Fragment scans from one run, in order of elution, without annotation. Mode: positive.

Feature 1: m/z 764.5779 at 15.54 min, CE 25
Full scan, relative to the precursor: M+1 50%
81.0708 23
95.0862 29
102.1286 999
109.1024 24
465.3977 139
467.4132 146
491.4086 118
493.4276 26
563.9397 22
575.5034 140
603.5305 59

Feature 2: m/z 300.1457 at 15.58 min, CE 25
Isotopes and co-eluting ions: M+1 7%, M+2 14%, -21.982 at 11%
89.0605 21
133.0862 27
261.2775 9
265.2169 15
300.1455 999

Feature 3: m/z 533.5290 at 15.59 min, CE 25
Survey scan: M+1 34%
133.3760 11
533.5285 999

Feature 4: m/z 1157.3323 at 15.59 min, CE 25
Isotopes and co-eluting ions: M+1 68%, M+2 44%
110.9224 218
132.4037 217
301.5486 999
367.8179 299
448.6862 232

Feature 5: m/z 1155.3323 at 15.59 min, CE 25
117.9820 873
472.3454 876
498.5295 823
531.8184 999
711.7656 888
819.1544 923

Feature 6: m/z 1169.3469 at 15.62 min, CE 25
86.0445 812
103.0124 847
127.1442 977
285.2961 872
300.8408 921
580.2135 999

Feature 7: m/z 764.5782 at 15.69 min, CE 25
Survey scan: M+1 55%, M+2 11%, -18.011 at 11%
102.1068 25
102.1286 999
343.0212 23
465.3880 30
577.5162 29
633.0773 26
644.7791 25

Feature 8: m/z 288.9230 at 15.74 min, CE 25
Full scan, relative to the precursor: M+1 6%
90.9776 999
220.9357 526

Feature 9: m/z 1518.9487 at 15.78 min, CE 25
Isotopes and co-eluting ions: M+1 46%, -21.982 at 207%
99.9334 32
100.1574 24
168.6572 29
260.9298 21
278.9419 91
300.9243 70
461.2056 91
463.2226 45
597.2003 260
597.3040 26
598.2039 24
599.2139 134
599.5056 29
601.5186 46
602.5204 20
619.1824 204
620.1871 22
621.1984 117
797.4766 84
799.4926 53
877.4370 56
879.4557 67
899.4222 999
900.4257 227
901.2295 20
901.4378 905
902.4410 212
917.4279 36
919.4467 36
957.4785 21
1215.7267 108
1216.7235 49
1235.6885 25
1237.7081 168
1238.7111 65
1518.9402 445

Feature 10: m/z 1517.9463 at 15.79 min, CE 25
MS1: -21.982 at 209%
78.6643 30
93.8688 27
95.0862 28
139.5275 27
144.8888 29
164.9300 33
168.6569 32
263.2370 30
278.9430 82
290.9423 70
300.9245 41
301.5475 107
461.2086 81
476.4409 32
591.1800 59
592.1862 49
597.1983 242
599.2134 141
599.5088 81
601.5228 90
617.1499 29
619.1816 183
621.1976 77
797.4730 85
799.4924 66
799.6746 28
879.4612 74
899.4216 927
900.4346 83
901.4380 898
917.4436 52
968.2121 35
1213.7057 41
1215.7236 145
1237.7087 153
1517.9481 999

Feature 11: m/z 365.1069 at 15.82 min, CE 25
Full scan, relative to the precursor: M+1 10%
80.0953 9
90.9777 15
203.0530 25
283.3383 11
365.1062 999

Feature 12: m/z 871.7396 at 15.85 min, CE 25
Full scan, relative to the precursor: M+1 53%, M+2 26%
81.0707 10
96.8572 32
96.8636 12
217.9260 14
293.2118 32
321.2410 67
587.4705 26
615.4995 117
757.0310 12
765.5869 11
850.1514 10
871.7402 999

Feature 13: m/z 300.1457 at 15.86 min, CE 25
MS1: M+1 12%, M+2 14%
75.0345 11
89.0607 18
95.0862 10
133.0863 21
134.0810 10
145.1431 10
255.2323 14
265.1809 11
300.1455 999

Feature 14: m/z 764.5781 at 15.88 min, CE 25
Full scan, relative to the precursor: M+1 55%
102.1286 999
328.3753 20
624.6115 21

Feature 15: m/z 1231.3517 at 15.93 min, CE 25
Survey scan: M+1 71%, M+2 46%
78.9723 873
111.1222 888
126.8329 853
914.3231 999

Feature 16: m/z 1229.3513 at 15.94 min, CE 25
144.8751 995
202.8215 897
499.1659 862
520.1127 806
585.7482 999

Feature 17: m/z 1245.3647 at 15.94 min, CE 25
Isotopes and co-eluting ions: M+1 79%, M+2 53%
110.9284 941
179.8817 992
225.8002 999
754.1646 978
789.3918 853

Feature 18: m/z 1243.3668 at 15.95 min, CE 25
130.8639 779
435.3033 999
649.0600 879
898.5022 994

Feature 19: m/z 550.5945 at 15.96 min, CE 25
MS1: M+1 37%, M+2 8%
137.6421 12
298.3123 8
301.5542 12
550.5934 999

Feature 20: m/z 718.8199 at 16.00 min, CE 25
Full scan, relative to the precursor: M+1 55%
79.8664 31
79.8722 8
179.6958 11
718.8192 999

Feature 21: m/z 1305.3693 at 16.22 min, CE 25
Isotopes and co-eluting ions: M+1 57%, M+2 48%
102.3858 203
132.5804 215
151.4053 233
152.9482 221
173.5423 210
279.8436 250
301.5394 999
317.4597 233
442.8411 219

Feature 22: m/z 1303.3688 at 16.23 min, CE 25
183.0256 895
203.9568 907
222.8778 832
251.2240 858
925.7230 999

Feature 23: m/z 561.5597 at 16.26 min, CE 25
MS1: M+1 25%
140.3831 12
301.5502 10
561.5591 999

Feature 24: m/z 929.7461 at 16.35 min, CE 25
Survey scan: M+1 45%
102.1283 34
181.0484 29
195.1003 29
253.0705 23
377.2690 32
403.2823 21
449.2906 56
461.3615 110
475.3068 27
487.3783 69
505.3512 57
515.3745 43
531.3655 34
533.3835 41
545.3850 33
559.3982 50
573.4136 29
577.5193 42
589.4491 36
599.5032 113
615.4695 23
627.5126 21
643.5007 28
649.5135 24
658.5199 84
671.5242 78
673.5194 23
699.5567 20
727.5895 108
741.6047 44
742.6085 41
743.6149 48
771.6135 388
787.6074 145
883.7399 109
929.7507 999

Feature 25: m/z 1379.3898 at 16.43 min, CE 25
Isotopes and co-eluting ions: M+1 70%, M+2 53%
104.0751 804
108.8443 788
137.9959 739
287.2297 855
308.0821 826
358.7754 999
966.8940 848
1138.3867 829

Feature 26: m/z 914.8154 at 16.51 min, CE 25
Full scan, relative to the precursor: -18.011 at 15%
89.8831 182
122.0124 175
145.1357 161
277.0286 191
364.8362 180
574.4880 239
575.5032 263
576.5043 198
914.8156 999

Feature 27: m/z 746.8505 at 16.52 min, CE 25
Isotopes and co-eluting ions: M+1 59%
82.9810 34
82.9871 8
746.8503 999

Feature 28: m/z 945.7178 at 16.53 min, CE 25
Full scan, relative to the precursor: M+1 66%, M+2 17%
88.1130 212
89.1162 36
575.5055 54
597.4883 68
599.5068 30
621.4879 47
877.7283 999

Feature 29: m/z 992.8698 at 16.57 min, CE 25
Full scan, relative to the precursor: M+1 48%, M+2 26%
88.0768 48
88.1130 999

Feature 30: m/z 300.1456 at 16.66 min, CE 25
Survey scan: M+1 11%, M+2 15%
75.0343 10
75.0383 12
89.0606 16
104.1063 6
106.0659 9
109.1021 11
129.9157 7
193.8325 6
247.1694 10
265.1816 9
265.2176 10
282.1343 8
283.1762 13
300.1455 999

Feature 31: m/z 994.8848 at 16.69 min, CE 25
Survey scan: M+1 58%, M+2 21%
88.0767 42
88.1130 999

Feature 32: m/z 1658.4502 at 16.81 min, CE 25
97.7465 37
301.5430 39
575.5096 27
577.5190 29
597.4877 53
599.5028 25
601.5250 22
623.5054 52
801.6971 197
827.7129 51
853.7298 99
879.7441 999

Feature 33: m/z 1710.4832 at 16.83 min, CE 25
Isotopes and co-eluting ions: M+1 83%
94.8559 23
97.7464 34
575.5063 70
576.5098 26
577.5192 55
578.5179 23
597.4879 108
599.5052 37
601.5231 34
623.5046 47
853.7286 690
879.7440 999
905.7653 23

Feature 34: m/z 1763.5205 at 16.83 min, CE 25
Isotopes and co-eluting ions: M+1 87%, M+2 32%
97.7464 26
100.6368 36
597.4877 41
599.5040 26
601.5217 59
603.5374 24
623.5038 127
625.5202 40
879.7436 761
880.7467 130
905.7589 999
906.7629 177

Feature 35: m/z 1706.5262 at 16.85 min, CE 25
81.0709 60
83.0864 39
95.0867 53
97.1023 28
109.1022 47
123.1177 43
135.1177 26
137.1331 20
239.2380 37
263.2379 57
301.5263 26
313.2750 33
549.4869 51
551.5046 265
575.5058 999
575.6132 23
576.5095 130
577.5212 447
578.5242 59
601.5214 442
602.5248 57
603.5378 52

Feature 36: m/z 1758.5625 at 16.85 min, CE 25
81.0709 70
83.0864 40
95.0865 96
97.1018 25
109.1020 61
111.1172 23
121.1021 25
123.1179 39
135.1176 26
149.1332 25
231.4714 22
263.2365 42
265.2551 58
319.2610 21
339.2909 39
551.5092 21
575.5060 420
576.5058 25
577.5211 446
578.5214 35
599.5018 49
601.5219 999
602.5256 98
603.5375 367
604.5352 50
627.5376 135
883.7842 26
1504.4628 34

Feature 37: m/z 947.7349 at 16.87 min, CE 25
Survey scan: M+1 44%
88.1130 249
89.1164 44
575.5087 29
577.5217 35
597.4853 36
599.5010 32
601.5233 31
623.5060 46
879.7442 999

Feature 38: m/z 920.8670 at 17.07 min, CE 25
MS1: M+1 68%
88.1130 999

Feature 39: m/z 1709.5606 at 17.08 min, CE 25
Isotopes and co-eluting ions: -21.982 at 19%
81.0708 38
83.0864 32
95.0864 50
97.1021 26
109.1020 34
135.1175 22
239.2379 36
265.2535 65
551.5054 285
552.5088 35
577.5210 999
578.5244 139
603.5365 558
604.5402 83

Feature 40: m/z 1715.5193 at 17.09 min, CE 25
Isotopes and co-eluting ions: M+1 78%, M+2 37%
97.9698 31
551.5053 35
573.4885 36
577.5214 84
578.5261 21
599.5040 146
603.5377 54
625.5199 103
829.7292 110
855.7446 676
856.7481 126
881.7598 999
882.7633 197
907.7759 440
908.7799 89

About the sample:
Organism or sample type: Mus musculus
Acquired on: Thermo Q Exactive Plus Orbitrap
Genotype: wild type
Material: liver
Method: positive mode, reversed phase C18
Treatment: high-fat diet
Time: 16 weeks
Sample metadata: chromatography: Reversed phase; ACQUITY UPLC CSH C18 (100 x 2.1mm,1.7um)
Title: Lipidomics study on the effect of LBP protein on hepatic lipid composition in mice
